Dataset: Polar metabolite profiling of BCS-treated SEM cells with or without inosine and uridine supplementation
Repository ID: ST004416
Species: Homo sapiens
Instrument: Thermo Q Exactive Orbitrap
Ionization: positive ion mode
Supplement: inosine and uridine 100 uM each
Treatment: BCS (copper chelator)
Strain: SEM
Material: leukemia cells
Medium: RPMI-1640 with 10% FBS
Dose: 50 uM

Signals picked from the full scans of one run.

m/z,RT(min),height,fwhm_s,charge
993.907,15.66,4.6e4,12,-
170.081,15.66,4.1e4,171,-
798.997,15.68,1.4e5,26,-
621.067,15.68,6.9e4,38,-
710.649,15.70,4.5e4,17,-
712.219,15.75,5.5e4,22,-
256.263,15.89,4.5e4,135,-
618.323,15.89,4.3e4,17,-
396.915,15.91,5.9e4,172,-
706.224,15.91,5.4e4,17,-
162.087,15.99,4.0e4,73,-
202.997,16.03,4.6e4,163,-
993.505,16.07,5.9e4,5,-
249.108,16.11,1.9e5,5,-
552.101,16.11,5.0e4,16,-
176.103,16.15,3.0e5,43,-
322.910,16.15,5.4e4,206,-
138.076,16.15,4.1e4,143,-
118.089,16.19,8.1e4,10,-
249.108,16.21,2.8e5,5,-
185.092,16.21,2.7e5,6,-
231.097,16.21,1.2e5,11,-
203.103,16.21,1.0e5,19,-
201.087,16.21,1.0e5,15,-
280.983,16.21,4.7e4,165,-
827.754,16.27,4.7e4,27,-
261.120,16.29,6.0e4,146,-
311.944,16.29,4.4e4,122,-
993.706,16.29,4.1e4,10,-
247.093,16.31,3.3e5,11,-
249.108,16.31,3.2e5,5,-
618.198,16.31,6.7e4,46,-
706.224,16.31,4.9e4,27,-
400.887,16.33,4.7e4,200,-
104.071,16.35,4.0e5,165,-
232.093,16.35,6.3e4,139,-
621.067,16.41,5.0e4,29,-
706.081,16.49,6.6e4,21,-
378.900,16.49,4.6e4,84,-
164.103,16.56,4.3e5,49,-
231.097,16.60,4.8e5,10,-
203.103,16.60,4.5e5,6,-
147.076,16.60,4.0e5,5,-
166.071,16.60,2.3e5,5,-
132.066,16.60,2.3e5,5,-
232.043,16.60,1.6e5,145,-
221.003,16.60,1.0e5,5,-
143.081,16.60,7.6e4,16,-
159.076,16.60,5.3e4,64,-
154.061,16.60,5.2e4,22,-
186.076,16.60,4.8e4,66,-
163.071,16.72,6.0e5,33,1
145.061,16.72,4.3e4,78,-
224.979,16.74,6.3e4,188,-
618.072,16.76,8.7e4,6,-
828.590,16.76,5.1e4,18,-
452.880,16.84,5.0e4,96,-
166.090,16.90,1.1e5,37,-
256.983,16.90,4.9e4,127,-
351.937,16.92,9.1e4,112,-
375.937,16.96,7.8e4,134,-
358.871,17.02,4.7e4,80,-
